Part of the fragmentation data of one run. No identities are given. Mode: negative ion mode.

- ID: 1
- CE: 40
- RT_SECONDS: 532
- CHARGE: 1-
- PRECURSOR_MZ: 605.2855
Mass;I
60.022;6
69.078;6
78.958;65
112.985;12
152.995;100
261.325;7
272.274;8
350.289;7
407.221;24
527.927;7
540.323;8
605.280;12

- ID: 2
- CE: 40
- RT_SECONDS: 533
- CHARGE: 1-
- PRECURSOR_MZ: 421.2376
Mass;I
78.958;13
80.964;100
148.955;4
152.995;24
216.942;3
217.891;35
217.956;3
228.988;4
250.138;3
253.217;34
353.200;8
380.998;4

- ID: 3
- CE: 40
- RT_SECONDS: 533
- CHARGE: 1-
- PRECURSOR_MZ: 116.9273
Mass;I
99.925;18
100.925;4
116.928;100

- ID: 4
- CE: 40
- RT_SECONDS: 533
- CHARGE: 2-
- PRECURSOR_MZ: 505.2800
Mass;I
72.442;8
78.958;27
79.119;8
83.100;8
152.994;55
160.733;10
164.927;11
165.096;8
197.731;9
218.052;100
241.217;10
253.217;71
267.233;77
280.991;8
327.436;8
333.555;9
340.983;10
496.522;9
505.282;67
526.353;9
563.426;10
593.332;8
639.782;9
718.411;9
724.252;9
757.362;9
786.675;9

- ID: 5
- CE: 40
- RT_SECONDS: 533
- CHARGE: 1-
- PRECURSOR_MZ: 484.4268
Mass;I
78.958;34
152.995;14
153.998;6
154.999;5
227.199;7
253.217;39
254.220;100
255.224;39
256.226;46

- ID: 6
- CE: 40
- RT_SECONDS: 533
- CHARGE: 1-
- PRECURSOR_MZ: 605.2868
Mass;I
78.958;50
99.035;6
112.984;9
152.995;100
217.770;6
224.829;11
224.852;9
407.221;30
411.470;7
597.288;6
605.278;10

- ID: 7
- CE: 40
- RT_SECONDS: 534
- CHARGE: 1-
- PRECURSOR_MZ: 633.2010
Mass;I
67.088;7
78.958;100
111.077;7
152.995;14
194.915;11
208.931;11
217.972;71
217.999;21
233.963;19
250.966;13
290.997;15
308.000;76
351.990;33

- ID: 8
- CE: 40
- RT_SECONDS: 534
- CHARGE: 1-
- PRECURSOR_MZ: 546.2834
Mass;I
78.958;20
152.995;33
253.217;100
269.975;7
292.059;13
546.280;39

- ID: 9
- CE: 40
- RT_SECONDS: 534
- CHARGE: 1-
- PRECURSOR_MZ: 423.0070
Mass;I
78.958;14
80.964;25
152.995;13
225.184;11
227.201;100
278.985;9

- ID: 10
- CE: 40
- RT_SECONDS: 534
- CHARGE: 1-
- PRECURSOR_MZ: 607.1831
Mass;I
78.958;100
140.090;21
152.188;18
152.995;76
201.976;21
308.000;54
351.991;43

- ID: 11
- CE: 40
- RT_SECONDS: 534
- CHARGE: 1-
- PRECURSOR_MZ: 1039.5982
Mass;I
78.958;100
96.968;9
108.882;5
134.102;4
152.995;94
224.833;7
267.233;49
281.249;8
378.355;5
543.012;6
625.034;5
845.704;5
1007.572;30

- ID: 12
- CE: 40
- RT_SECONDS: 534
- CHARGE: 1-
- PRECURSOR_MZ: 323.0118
Mass;I
95.996;62
106.924;69
178.991;100
216.988;80
262.993;81
302.984;87

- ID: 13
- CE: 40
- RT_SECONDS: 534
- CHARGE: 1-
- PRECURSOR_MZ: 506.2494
Mass;I
78.958;66
140.011;9
152.994;69
217.760;52
217.787;42
227.201;14
241.217;100
253.217;28
254.220;10
255.233;39
267.233;95
268.237;14
340.725;8
438.264;61

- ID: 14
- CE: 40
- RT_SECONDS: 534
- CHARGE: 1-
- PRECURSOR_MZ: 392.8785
Mass;I
78.958;8
167.011;6
225.185;100
225.209;3
257.012;4
258.236;5
352.979;6

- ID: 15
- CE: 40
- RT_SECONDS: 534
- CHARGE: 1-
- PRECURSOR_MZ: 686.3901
Mass;I
152.995;12
182.022;9
202.974;8
218.028;100
235.144;8
253.216;9
254.221;19
267.233;20
380.346;9
482.262;16
664.509;10
683.367;11

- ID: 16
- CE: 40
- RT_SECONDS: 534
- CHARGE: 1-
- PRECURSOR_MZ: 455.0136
Mass;I
78.958;13
152.995;25
227.033;4
227.201;100
228.204;2

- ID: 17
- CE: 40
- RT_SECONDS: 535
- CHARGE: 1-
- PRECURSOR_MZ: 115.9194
Mass;I
99.925;32
100.925;2
115.920;100

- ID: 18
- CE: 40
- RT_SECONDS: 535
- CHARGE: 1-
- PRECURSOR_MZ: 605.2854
Mass;I
78.958;70
96.968;6
112.984;7
152.995;100
221.251;14
221.277;9
407.220;48
605.281;8

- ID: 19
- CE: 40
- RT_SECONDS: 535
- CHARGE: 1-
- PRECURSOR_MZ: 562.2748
Mass;I
50.939;4
78.958;37
96.968;6
150.979;4
152.995;100
217.867;12
217.910;13
224.831;5
224.854;4
253.217;45
254.220;19
307.070;7
386.872;4
450.264;14
510.124;5
516.779;4

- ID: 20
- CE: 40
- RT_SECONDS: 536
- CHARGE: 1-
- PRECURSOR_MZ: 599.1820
Mass;I
78.958;7
110.984;5
112.984;16
152.996;3
167.011;3
185.022;2
227.201;100
228.205;4
253.217;4
395.219;34
463.207;30
531.192;3

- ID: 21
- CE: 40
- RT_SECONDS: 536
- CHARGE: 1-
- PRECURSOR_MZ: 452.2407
Mass;I
62.891;3
75.901;3
78.958;22
97.899;3
112.984;52
152.995;23
180.972;11
196.035;3
219.051;19
224.033;7
227.201;100
228.205;4
248.960;24
253.217;12
254.220;13
255.224;22
293.780;3
295.900;3
452.239;53

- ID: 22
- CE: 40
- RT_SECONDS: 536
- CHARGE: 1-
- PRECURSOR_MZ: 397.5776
Mass;I
78.958;4
79.956;3
96.959;24
110.984;3
122.975;2
185.021;2
187.026;3
219.106;4
227.201;71
228.205;52
229.207;100
230.210;4

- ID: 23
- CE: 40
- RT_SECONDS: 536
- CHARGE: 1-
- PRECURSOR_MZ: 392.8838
Mass;I
78.958;12
144.942;6
167.010;6
225.186;100
312.007;6

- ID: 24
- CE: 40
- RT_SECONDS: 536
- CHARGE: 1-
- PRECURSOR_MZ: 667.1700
Mass;I
67.016;6
78.958;7
95.946;5
112.984;37
127.966;6
217.827;76
227.201;100
284.699;6
308.990;6
395.222;25
457.751;6
463.208;48
608.419;7
616.346;7

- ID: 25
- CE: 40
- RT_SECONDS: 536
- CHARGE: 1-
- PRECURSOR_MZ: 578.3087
Mass;I
62.907;5
78.958;30
102.955;7
111.853;5
144.965;4
152.995;42
167.010;5
221.824;16
253.217;100
254.222;5
267.234;11
268.237;9
292.057;6
381.204;7
464.198;11
578.316;29

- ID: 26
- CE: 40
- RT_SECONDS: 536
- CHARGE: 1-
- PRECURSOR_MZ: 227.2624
Mass;I
114.987;20
130.982;70
158.977;100
227.266;29

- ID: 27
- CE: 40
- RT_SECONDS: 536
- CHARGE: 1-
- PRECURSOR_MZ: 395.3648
Mass;I
78.958;2
110.984;2
185.021;3
227.202;100
228.205;5

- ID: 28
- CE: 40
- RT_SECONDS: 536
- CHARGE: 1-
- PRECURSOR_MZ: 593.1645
Mass;I
56.916;12
78.958;82
110.984;21
146.960;22
152.995;100
164.926;44
167.010;45
174.954;27
184.959;11
194.937;25
218.821;67
218.848;35
300.695;14
336.962;14
347.130;37
357.160;22
479.170;81
547.157;27

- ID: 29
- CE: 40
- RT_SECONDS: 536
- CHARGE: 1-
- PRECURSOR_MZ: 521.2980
Mass;I
78.958;23
96.968;3
99.996;3
112.984;100
152.995;33
153.998;4
180.973;11
227.201;26
228.204;27
248.960;38
253.216;3
267.232;38
268.237;4
292.058;6
293.065;5
301.363;2
316.949;8
408.346;3
453.178;2

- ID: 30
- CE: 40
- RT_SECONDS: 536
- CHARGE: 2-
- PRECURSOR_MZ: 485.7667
Mass;I
76.900;13
78.958;40
87.173;13
87.435;13
115.663;17
140.529;14
152.995;49
183.500;13
218.534;36
218.560;100
225.980;14
227.201;99
228.203;16
253.217;70
375.949;14
416.105;17
701.014;16
709.020;19

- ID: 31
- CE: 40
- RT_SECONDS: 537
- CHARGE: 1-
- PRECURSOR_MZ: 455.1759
Mass;I
78.958;13
152.995;25
227.033;3
227.201;100
423.214;4

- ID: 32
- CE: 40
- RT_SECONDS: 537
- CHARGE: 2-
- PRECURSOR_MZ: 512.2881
Mass;I
78.958;18
152.995;38
196.037;3
218.114;12
253.216;3
267.233;100
268.236;8
464.274;2
512.287;49
560.295;2
603.342;5
757.343;11
758.351;2

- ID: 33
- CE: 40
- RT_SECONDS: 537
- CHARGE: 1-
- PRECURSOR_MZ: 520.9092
Mass;I
78.958;41
96.968;4
112.984;49
152.995;68
180.972;6
218.093;6
218.130;5
219.063;2
219.083;4
219.104;3
227.175;2
227.201;100
228.205;10
248.960;17
253.217;2
267.233;20
292.059;21
316.948;7
453.181;2
464.276;2

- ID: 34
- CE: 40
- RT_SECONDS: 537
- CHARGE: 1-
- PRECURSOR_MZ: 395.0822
Mass;I
78.958;2
185.021;2
227.201;100
228.205;2

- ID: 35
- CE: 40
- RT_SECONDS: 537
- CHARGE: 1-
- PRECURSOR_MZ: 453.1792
Mass;I
78.958;4
112.984;100
136.107;2
152.995;6
180.972;21
225.186;5
227.201;33
228.205;8
248.960;34
254.222;3
285.160;2
316.948;3
395.222;7
453.180;8

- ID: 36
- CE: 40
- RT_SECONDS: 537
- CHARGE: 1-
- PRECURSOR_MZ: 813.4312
Mass;I
74.009;3
78.958;4
227.201;100
228.206;4
236.819;3
395.219;39
523.463;3
548.717;3
637.038;3
813.433;7

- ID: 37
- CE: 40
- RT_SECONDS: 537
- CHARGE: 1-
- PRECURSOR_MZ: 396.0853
Mass;I
78.958;4
110.984;3
185.021;3
227.201;70
228.205;100

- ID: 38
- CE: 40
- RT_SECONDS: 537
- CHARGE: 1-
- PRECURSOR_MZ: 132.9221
Mass;I
100.932;5
115.920;100
116.920;9
117.917;6
132.922;11

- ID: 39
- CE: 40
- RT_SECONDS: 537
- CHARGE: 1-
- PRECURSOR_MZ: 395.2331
Mass;I
78.958;3
110.984;2
185.021;2
227.202;100
228.205;4

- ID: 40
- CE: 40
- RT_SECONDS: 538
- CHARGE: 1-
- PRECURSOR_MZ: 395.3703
Mass;I
78.958;2
185.021;3
227.202;100
228.205;4

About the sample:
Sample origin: Edwardsiella tarda
MS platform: Agilent 6470A
Sample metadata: strain: ATCC 15947; material: Bacterial cells; treatment: exogenous L-arginine; time: 5 h; medium: M9 minimal medium; chromatography: Normal phase; Agilent ZORBAX Eclipse Plus C18 (100 x 2.1 mm, 3.5 µm)
Title: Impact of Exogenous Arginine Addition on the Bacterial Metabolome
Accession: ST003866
